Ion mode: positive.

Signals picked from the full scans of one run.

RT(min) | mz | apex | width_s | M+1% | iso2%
0.37 | 114.958 | 4.7e1 | 8 | - | -
0.49 | 297.082 | 4.5e1 | 16 | - | -
0.56 | 186.971 | 1.0e2 | 14 | - | -
0.58 | 141.958 | 1.0e2 | 11 | - | -
0.58 | 117.962 | 4.5e1 | 9 | - | -
0.73 | 182.961 | 4.6e2 | 5 | - | -
0.73 | 442.872 | 3.7e2 | 4 | - | -
0.73 | 111.010 | 3.1e2 | 5 | - | -
0.73 | 112.006 | 3.0e2 | 5 | - | -
0.73 | 146.164 | 2.9e2 | 5 | 10 | -
0.73 | 199.939 | 1.7e2 | 4 | - | -
0.73 | 183.963 | 1.4e2 | 4 | - | -
0.73 | 313.917 | 6.6e1 | 5 | - | -
0.73 | 170.065 | 5.1e1 | 4 | - | -
0.73 | 218.909 | 4.9e1 | 4 | - | -
0.73 | 542.870 | 4.9e1 | 4 | - | -
0.75 | 214.915 | 5.4e2 | 5 | - | -
0.75 | 125.985 | 3.7e2 | 5 | - | -
0.75 | 223.987 | 3.2e2 | 4 | - | -
0.75 | 328.894 | 2.7e2 | 4 | - | -
0.75 | 225.984 | 1.3e2 | 4 | - | -
0.75 | 128.020 | 1.2e2 | 4 | - | -
0.75 | 474.829 | 1.2e2 | 4 | - | -
0.75 | 151.035 | 1.0e2 | 4 | - | -
0.77 | 131.128 | 3.1e2 | 5 | - | -
0.85 | 130.047 | 8.6e2 | 6 | - | -
0.85 | 105.111 | 3.2e2 | 3 | - | -
0.85 | 296.061 | 1.8e2 | 3 | - | -
0.87 | 147.072 | 2.1e3 | 3 | - | -
0.87 | 258.107 | 9.9e2 | 3 | - | -
0.87 | 120.066 | 2.3e2 | 3 | - | -
0.87 | 131.054 | 1.7e2 | 4 | - | -
0.87 | 101.070 | 8.8e1 | 3 | - | -
0.87 | 116.035 | 7.0e1 | 3 | - | -
0.88 | 102.054 | 2.0e2 | 4 | - | -
0.92 | 405.004 | 1.1e2 | 5 | - | -
0.92 | 247.053 | 8.9e1 | 10 | - | -
0.95 | 381.074 | 1.4e3 | 7 | - | -
0.95 | 458.179 | 7.1e2 | 3 | - | -
0.95 | 138.053 | 5.7e2 | 5 | - | -
0.95 | 162.075 | 3.0e2 | 3 | - | -
0.95 | 246.059 | 2.0e2 | 4 | - | -
0.95 | 383.073 | 2.0e2 | 10 | - | -
0.95 | 365.099 | 7.5e1 | 9 | - | -
0.95 | 448.159 | 6.6e1 | 8 | - | -
0.95 | 265.012 | 4.9e1 | 4 | - | -
0.97 | 127.039 | 1.8e2 | 6 | - | -
0.97 | 163.059 | 1.7e2 | 4 | - | -
0.97 | 145.049 | 9.9e1 | 8 | - | -
0.97 | 204.086 | 6.7e1 | 4 | - | -
0.97 | 157.013 | 5.7e1 | 21 | - | -
0.99 | 645.159 | 8.7e2 | 4 | 24 | -
0.99 | 795.146 | 1.4e2 | 4 | - | -
0.99 | 824.069 | 1.3e2 | 4 | - | -
0.99 | 189.038 | 6.7e1 | 20 | - | -
0.99 | 133.053 | 5.9e1 | 9 | - | -
0.99 | 461.993 | 5.8e1 | 16 | - | -
0.99 | 115.038 | 5.5e1 | 16 | - | -
0.99 | 804.130 | 5.2e1 | 6 | - | -
0.99 | 967.249 | 4.8e1 | 4 | - | -
1.00 | 836.089 | 5.7e2 | 7 | 31 | 61
1.00 | 263.014 | 4.5e2 | 10 | - | -
1.00 | 476.008 | 2.3e2 | 14 | 18 | -
1.00 | 834.085 | 1.1e2 | 5 | 55 | -
1.00 | 704.029 | 1.1e2 | 11 | - | -
1.00 | 840.086 | 1.1e2 | 6 | 65 | -
1.00 | 818.109 | 7.0e1 | 6 | - | -
1.00 | 332.060 | 5.6e1 | 5 | - | -
1.00 | 676.036 | 4.9e1 | 10 | - | -
1.02 | 130.085 | 2.9e2 | 6 | - | -
1.02 | 968.972 | 8.4e1 | 15 | - | -
1.02 | 702.022 | 8.2e1 | 5 | - | -
1.02 | 535.059 | 7.3e1 | 8 | - | -
1.02 | 674.029 | 6.9e1 | 11 | - | -
1.02 | 371.008 | 5.8e1 | 7 | - | -
1.04 | 533.057 | 1.8e2 | 6 | - | -
1.04 | 460.200 | 1.1e2 | 5 | - | -
1.04 | 555.131 | 8.2e1 | 7 | - | -
1.04 | 970.975 | 6.1e1 | 12 | - | -
1.04 | 594.063 | 4.7e1 | 9 | - | -
1.07 | 398.985 | 7.1e1 | 9 | - | -
1.09 | 322.967 | 5.6e1 | 9 | - | -
1.11 | 720.021 | 1.2e2 | 24 | - | -
1.11 | 277.029 | 5.5e1 | 14 | - | -
1.11 | 336.966 | 4.7e1 | 11 | - | -
1.12 | 277.968 | 1.4e2 | 11 | - | -
1.12 | 701.016 | 5.0e1 | 21 | - | -
1.12 | 393.979 | 4.8e1 | 11 | - | -
1.14 | 277.971 | 1.4e2 | 11 | - | -
1.14 | 231.973 | 1.3e2 | 13 | - | -
1.14 | 321.960 | 9.3e1 | 7 | - | -
1.16 | 324.967 | 3.5e2 | 12 | 14 | 51
1.16 | 627.993 | 2.2e2 | 12 | - | -
1.16 | 396.988 | 1.6e2 | 13 | - | -
1.16 | 629.989 | 1.3e2 | 13 | 29 | -
1.16 | 385.985 | 7.5e1 | 11 | - | -
1.16 | 328.954 | 5.2e1 | 6 | - | -
1.17 | 624.985 | 8.5e1 | 12 | 40 | -
1.19 | 931.017 | 1.1e2 | 17 | 38 | 67
1.19 | 688.044 | 6.9e1 | 15 | 35 | 58
1.19 | 497.969 | 6.8e1 | 17 | - | -
1.19 | 719.026 | 5.7e1 | 14 | - | -
1.19 | 732.032 | 5.4e1 | 12 | - | -
1.19 | 130.050 | 4.8e1 | 7 | - | -
1.19 | 236.952 | 4.7e1 | 15 | - | -
1.21 | 702.011 | 1.1e2 | 12 | - | -
1.22 | 493.971 | 4.0e2 | 16 | 27 | 61
1.22 | 700.019 | 1.8e2 | 19 | - | -
1.22 | 491.969 | 9.0e1 | 13 | - | -
1.24 | 718.025 | 1.8e2 | 27 | - | -
1.31 | 118.085 | 3.4e2 | 6 | - | -
1.31 | 704.009 | 1.3e2 | 6 | - | -
1.31 | 461.986 | 4.9e1 | 8 | - | -
1.31 | 555.126 | 4.5e1 | 11 | - | -
1.33 | 130.083 | 5.7e2 | 3 | - | -
1.33 | 344.080 | 3.3e2 | 3 | - | -
1.33 | 182.029 | 3.3e2 | 3 | - | -
1.33 | 660.116 | 2.7e2 | 5 | - | -
1.33 | 645.159 | 2.7e2 | 4 | - | -
1.33 | 624.231 | 1.8e2 | 4 | - | -
1.33 | 295.101 | 1.3e2 | 3 | - | -
1.33 | 1097.168 | 6.1e1 | 4 | - | -
1.34 | 1100.172 | 4.0e2 | 4 | 41 | -
1.34 | 332.060 | 2.1e2 | 5 | - | -
1.34 | 333.058 | 8.7e1 | 4 | - | -
1.34 | 163.058 | 7.0e1 | 3 | - | -
1.34 | 715.058 | 6.2e1 | 7 | - | -
1.34 | 836.104 | 5.2e1 | 5 | - | -
1.36 | 476.013 | 5.2e1 | 4 | - | -
1.38 | 310.089 | 9.0e1 | 3 | - | -
1.39 | 140.995 | 6.3e1 | 18 | - | -
1.41 | 143.959 | 1.7e2 | 19 | - | -
1.41 | 145.954 | 8.4e1 | 19 | - | -
1.41 | 184.986 | 6.3e1 | 18 | - | -
1.41 | 101.965 | 5.3e1 | 19 | - | -
1.43 | 734.038 | 8.0e1 | 13 | - | -
1.43 | 497.970 | 5.3e1 | 7 | - | -
1.43 | 277.030 | 4.9e1 | 7 | - | -
1.46 | 308.083 | 2.1e3 | 8 | - | -
1.46 | 150.057 | 2.3e2 | 5 | - | -
1.46 | 133.033 | 7.9e1 | 5 | - | -
1.48 | 309.091 | 7.3e2 | 5 | - | -
1.48 | 310.085 | 4.1e2 | 4 | - | -
1.48 | 914.288 | 3.3e2 | 3 | - | -
1.48 | 179.048 | 2.9e2 | 5 | - | -
1.48 | 664.112 | 2.4e2 | 6 | - | -
1.48 | 1240.104 | 1.2e2 | 5 | - | -
1.48 | 801.052 | 1.0e2 | 5 | - | -
1.48 | 233.056 | 7.4e1 | 6 | - | -
1.48 | 666.164 | 7.1e1 | 6 | - | -
1.48 | 792.080 | 5.4e1 | 5 | - | -
1.50 | 745.136 | 2.8e3 | 4 | 29 | 24
1.50 | 685.999 | 3.5e2 | 7 | 24 | 50
1.50 | 1238.109 | 1.7e2 | 5 | - | -
1.50 | 1101.166 | 1.5e2 | 6 | - | -
1.50 | 667.172 | 9.5e1 | 3 | - | -
1.50 | 689.998 | 6.9e1 | 8 | - | -
1.50 | 440.983 | 6.2e1 | 6 | - | -
1.51 | 358.093 | 3.9e3 | 5 | 22 | 15
1.51 | 795.144 | 2.4e3 | 5 | 34 | 31
1.51 | 875.099 | 8.3e2 | 4 | 32 | 33
1.51 | 682.991 | 1.7e2 | 6 | 44 | 22
1.51 | 1312.150 | 1.7e2 | 3 | - | -
1.51 | 1365.062 | 1.4e2 | 5 | - | -
1.53 | 931.020 | 8.4e2 | 7 | 39 | 70
1.53 | 197.046 | 4.2e2 | 7 | - | -
1.53 | 928.014 | 3.7e2 | 7 | 47 | 45
1.53 | 438.052 | 3.7e2 | 5 | 19 | -
1.53 | 146.062 | 3.1e2 | 6 | 13 | 10
1.53 | 935.015 | 2.1e2 | 5 | 34 | -
1.53 | 1370.071 | 2.0e2 | 4 | 50 | -
1.53 | 128.053 | 1.8e2 | 5 | - | -
1.53 | 132.047 | 1.4e2 | 5 | - | -
1.53 | 1369.068 | 1.4e2 | 4 | - | -
1.53 | 361.101 | 1.0e2 | 4 | - | -
1.53 | 923.032 | 8.3e1 | 4 | - | -
1.53 | 851.059 | 7.9e1 | 5 | - | -
1.53 | 853.056 | 6.5e1 | 4 | - | -
1.55 | 198.041 | 3.1e2 | 6 | - | -
1.55 | 396.050 | 9.7e1 | 6 | - | -
1.55 | 476.007 | 8.7e1 | 7 | - | -
1.55 | 734.018 | 6.2e1 | 6 | - | -
1.55 | 251.965 | 5.3e1 | 10 | - | -
1.55 | 465.966 | 5.0e1 | 9 | - | -
1.55 | 464.966 | 4.6e1 | 12 | - | -
1.55 | 706.000 | 4.5e1 | 8 | - | -
1.56 | 493.971 | 5.3e2 | 16 | 26 | 56
1.56 | 411.007 | 1.2e2 | 25 | - | -
1.56 | 491.971 | 9.1e1 | 13 | - | -
1.56 | 948.048 | 9.0e1 | 9 | - | -
1.56 | 497.965 | 8.1e1 | 7 | - | -
1.56 | 950.040 | 7.0e1 | 9 | - | -
1.56 | 414.016 | 6.3e1 | 16 | - | -
1.56 | 178.033 | 6.2e1 | 10 | - | -
1.65 | 130.050 | 1.4e2 | 7 | - | -
1.65 | 231.974 | 6.0e1 | 9 | - | -
1.65 | 502.113 | 5.7e1 | 7 | - | -
1.67 | 130.048 | 1.5e2 | 10 | - | -
1.67 | 301.978 | 5.4e1 | 6 | 23 | -
1.68 | 213.963 | 3.4e2 | 8 | 10 | 53
